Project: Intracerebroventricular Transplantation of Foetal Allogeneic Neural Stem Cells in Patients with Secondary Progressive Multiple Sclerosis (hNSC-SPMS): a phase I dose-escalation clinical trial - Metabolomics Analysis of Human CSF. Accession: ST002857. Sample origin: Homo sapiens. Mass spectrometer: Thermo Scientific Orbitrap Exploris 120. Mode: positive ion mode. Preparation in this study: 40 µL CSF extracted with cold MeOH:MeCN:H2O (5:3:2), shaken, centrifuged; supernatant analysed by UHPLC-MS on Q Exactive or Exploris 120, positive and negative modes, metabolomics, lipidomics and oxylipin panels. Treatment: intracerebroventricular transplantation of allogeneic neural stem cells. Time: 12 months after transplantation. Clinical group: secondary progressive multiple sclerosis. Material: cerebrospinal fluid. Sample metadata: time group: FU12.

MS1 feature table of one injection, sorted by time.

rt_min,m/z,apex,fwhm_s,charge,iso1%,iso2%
1.43,183.9883,3.7e4,5,-,-,-
1.44,108.5177,9.6e4,55,-,-,-
1.44,130.0080,7.6e4,45,-,-,-
1.44,257.2475,4.4e4,54,-,-,-
1.45,158.0029,3.5e5,51,-,-,-
1.45,99.5313,1.2e5,55,-,-,-
1.45,186.9809,9.7e4,59,-,-,-
1.45,251.2006,4.2e4,65,-,-,-
1.45,120.0809,3.7e5,14,1,10,-
1.46,120.0890,5.1e4,56,-,-,-
1.46,139.9633,4.9e4,56,-,-,-
1.46,143.0396,8.2e4,47,-,-,-
1.47,117.0548,1.0e5,36,-,-,-
1.47,91.0276,5.3e4,29,-,-,-
1.47,159.9692,3.3e5,58,-,-,-
1.48,167.0554,1.7e5,57,-,-,-
1.48,70.0125,1.5e5,48,-,-,-
1.48,169.9603,7.8e4,51,-,-,-
1.48,154.9669,6.1e4,54,-,-,-
1.48,167.9634,1.1e5,53,-,-,-
1.48,99.0443,7.3e4,57,-,-,-
1.49,110.5219,1.2e5,4,-,-,-
1.49,143.9590,4.8e4,26,-,-,-
1.50,257.2111,4.3e4,65,-,-,-
1.50,224.0670,5.0e4,64,-,-,-
1.51,256.2635,1.4e5,68,-,-,-
1.51,101.0118,5.4e4,22,-,-,-
1.51,630.1921,4.9e4,62,-,-,-
1.52,100.0759,4.1e5,29,-,-,-
1.52,110.5219,1.2e5,7,-,-,-
1.53,149.9529,3.0e5,54,-,-,-
1.53,466.8175,3.6e4,47,-,-,-
1.54,112.5196,3.9e4,4,-,-,-
1.55,129.0547,6.7e4,54,-,-,-
1.55,183.9880,3.7e4,2,-,-,-
1.56,153.9485,1.3e5,53,-,-,-
1.57,103.0392,1.8e5,53,-,-,-
1.58,441.1886,5.4e4,31,-,-,-
1.58,183.9883,4.1e4,4,-,-,-
1.60,146.0529,6.0e4,57,-,-,-
1.60,265.2526,5.8e4,58,-,-,-
1.61,112.5197,3.9e4,2,-,-,-
1.61,151.9497,1.8e5,53,-,-,-
1.61,282.2791,5.7e4,66,-,-,-
1.62,113.5281,5.4e4,55,-,-,-
1.62,171.9591,5.8e4,51,-,-,-
1.63,110.5218,1.0e5,1,-,-,-
1.63,284.2665,5.2e4,58,-,-,-
1.63,85.0285,4.0e4,55,-,-,-
1.65,171.9930,4.4e5,46,-,-,-
1.65,252.8861,5.2e4,6,-,-,-
1.65,283.2632,2.3e5,61,-,-,-
1.65,373.1045,3.7e4,28,-,-,-
1.66,110.5218,9.1e4,2,-,-,-
1.66,78.9990,4.8e4,6,-,-,-
1.68,156.9660,1.8e5,36,-,-,-
1.68,130.9046,4.0e4,59,-,-,-
1.69,200.9722,1.8e5,54,-,-,-
1.69,110.5219,9.8e4,2,-,-,-
1.69,259.4019,5.5e4,10,-,-,-
1.69,115.0755,3.7e4,49,-,-,-
1.69,148.9770,3.0e5,42,-,-,-
1.69,130.9665,2.9e5,45,-,-,-
1.69,266.8835,1.3e5,12,-,-,-
1.70,176.9719,6.2e5,36,1,3,-
1.70,292.3757,1.9e5,10,2,19,-
1.70,114.9717,1.7e5,41,-,-,-
1.70,255.3755,1.2e5,7,-,-,-
1.70,281.2475,1.1e5,60,-,-,-
1.70,177.9671,6.6e4,11,-,-,-
1.70,187.9596,5.0e4,9,-,-,-
1.70,283.3704,4.2e4,7,-,-,-
1.70,174.9765,3.9e4,10,-,-,-
1.70,127.0391,3.7e5,68,-,-,-
1.70,275.8888,1.6e5,10,-,-,-
1.70,236.9387,4.9e4,17,-,-,-
1.71,184.9609,8.6e4,10,-,-,-
1.71,96.9610,3.8e4,13,-,-,-
1.71,194.1176,1.3e5,2,-,-,-
1.71,157.0859,4.2e4,6,-,-,-
1.72,272.2301,7.7e4,66,-,-,-
1.72,173.0808,5.0e4,4,-,-,-
1.72,163.9402,4.4e4,7,-,-,-
1.72,243.1955,3.8e4,58,-,-,-
1.72,156.0655,3.6e4,14,-,-,-
1.73,247.1665,1.4e5,1,-,-,-
1.73,204.9668,1.3e5,10,-,-,-
1.73,291.3781,5.3e4,7,-,-,-
1.73,148.9584,5.2e4,10,-,-,-
1.73,261.8913,4.3e4,7,-,-,-
1.74,149.9560,3.3e5,11,-,-,-
1.74,303.8838,2.8e5,10,-,-,-
1.74,252.0727,1.6e5,1,-,-,-
1.74,220.1180,6.3e4,2,-,-,-
1.74,173.0784,5.3e4,2,-,-,-
1.74,199.9879,3.8e5,15,-,-,-
1.74,327.2530,6.7e4,6,-,-,-
1.74,128.9044,4.9e4,44,-,-,-
1.75,159.9647,9.4e4,37,-,-,-
1.75,219.1068,4.7e5,1,-,-,-
1.75,140.0683,3.3e5,5,-,-,-
1.75,232.1543,2.8e5,2,-,-,-
1.75,159.0258,1.0e5,1,-,-,-
1.75,166.0863,8.3e4,4,-,-,-
1.75,156.0422,8.1e4,5,-,-,-
1.75,182.0691,5.4e4,1,-,-,-
1.76,217.1045,1.8e5,1,-,-,-
1.76,173.1285,1.3e5,1,-,-,-
1.76,330.1629,1.3e5,85,-,-,-
1.76,195.1228,6.4e4,2,-,-,-
1.76,174.0292,3.7e4,8,-,-,-
1.76,413.1417,3.8e5,1,-,-,-
1.76,174.1125,9.3e4,2,-,-,-
1.76,227.9828,7.5e4,8,-,-,-
1.76,229.1546,6.2e4,1,-,-,-
1.77,298.0969,5.6e5,1,-,-,-
1.77,121.9663,4.0e5,4,-,-,-
1.77,123.9645,2.3e5,3,-,-,-
1.77,247.1289,2.3e5,1,-,-,-
1.77,157.0835,1.5e5,4,-,-,-
1.77,136.1122,1.0e5,2,-,-,-
1.77,105.9538,6.3e4,3,-,-,-
1.77,145.9855,2.4e5,4,-,-,-
1.77,258.2176,1.5e5,1,-,-,-
1.77,146.1176,9.6e4,1,-,-,-
1.77,259.0138,5.0e4,3,-,-,-
1.77,427.2206,3.9e4,6,-,-,-
1.77,189.9798,3.8e4,14,-,-,-
1.77,126.0914,3.8e4,3,-,-,-
1.78,261.1309,3.1e5,1,-,-,-
1.78,239.1489,2.4e5,1,-,-,-
1.78,152.1070,1.9e5,1,-,-,-
1.78,297.2424,1.5e5,68,-,-,-
1.78,257.1472,4.3e4,4,-,-,-
1.78,100.1123,3.8e4,4,-,-,-
1.78,261.1445,2.4e5,1,-,-,-
1.78,90.0085,1.6e5,2,-,-,-
1.78,159.0917,1.3e5,1,-,-,-
1.78,146.0600,1.2e5,1,-,-,-
1.78,111.9685,5.5e4,54,-,-,-
1.78,158.9860,5.3e4,5,-,-,-
1.78,123.0554,4.0e4,65,-,-,-
1.78,102.0095,3.8e4,2,-,-,-
1.78,411.0937,3.8e4,7,-,-,-
1.78,486.1126,3.7e4,8,-,-,-
1.78,80.0495,3.6e4,5,-,-,-
1.79,154.9902,6.2e5,6,1,6,-
1.79,271.2268,4.3e5,68,-,-,-
1.79,195.1128,3.3e5,1,-,-,-
1.79,305.1571,2.9e5,1,-,-,-
1.79,300.2017,1.8e5,1,-,-,-
1.79,283.1752,1.8e5,1,-,-,-
1.79,115.9643,1.3e5,52,-,-,-
1.79,115.0755,8.7e4,2,-,-,-
1.79,117.9597,5.8e4,7,-,-,-
1.79,83.0604,5.5e4,2,-,-,-
1.79,169.9773,4.9e4,10,-,-,-
1.79,101.1076,4.2e4,58,-,-,-
1.79,145.0353,4.0e4,45,-,-,-
1.79,190.9793,3.5e5,34,-,-,-
1.79,197.1285,1.8e5,1,-,-,-
1.79,244.1543,1.6e5,1,-,-,-
1.79,295.1289,1.2e5,1,-,-,-
1.79,199.1805,5.9e4,57,-,-,-
1.79,147.0309,4.9e4,7,-,-,-
1.79,229.1368,4.4e4,1,-,-,-
1.79,171.1016,4.3e4,1,-,-,-
1.79,113.0711,4.0e4,6,-,-,-
1.79,344.2279,3.1e5,1,-,-,-
1.79,349.1833,2.1e5,1,-,-,-
1.79,158.0964,1.6e5,1,-,-,-
1.79,303.9993,1.3e5,1,-,-,-
1.79,327.2014,1.0e5,1,-,-,-
1.79,139.9880,5.4e4,4,-,-,-
1.80,246.1700,4.9e5,1,-,-,-
1.80,183.0992,3.4e5,1,-,-,-
1.80,143.1067,1.1e5,1,-,-,-
1.80,160.0968,6.0e4,4,-,-,-
1.80,172.0403,4.8e4,2,-,-,-
1.80,201.1114,4.4e4,5,-,-,-
1.80,180.0995,6.5e5,1,-,-,-
1.80,269.1261,4.4e5,1,-,-,-
1.80,150.1278,1.3e5,1,-,-,-
1.80,818.8477,8.4e4,2,-,-,-
1.80,225.1096,6.9e4,4,-,-,-
1.81,819.1497,1.0e5,2,-,-,-
1.81,955.1206,7.2e5,1,1,27,-
1.81,835.7948,6.5e5,1,1,24,-
1.81,891.5802,6.5e5,1,1,32,20
1.81,835.9814,6.3e5,1,-,-,-
1.81,891.7801,6.2e5,1,1,37,-
1.81,835.8572,6.0e5,1,1,39,-
1.81,955.3352,5.9e5,1,1,29,17
1.81,955.0499,5.6e5,1,-,-,-
1.81,835.7320,5.6e5,1,1,24,-
1.81,836.0447,5.2e5,1,1,29,-
1.81,891.8472,5.2e5,1,1,25,-
1.81,954.0498,4.9e5,1,-,-,-
1.81,891.3801,4.8e5,1,3,169,-
1.81,836.1078,4.8e5,1,-,-,-
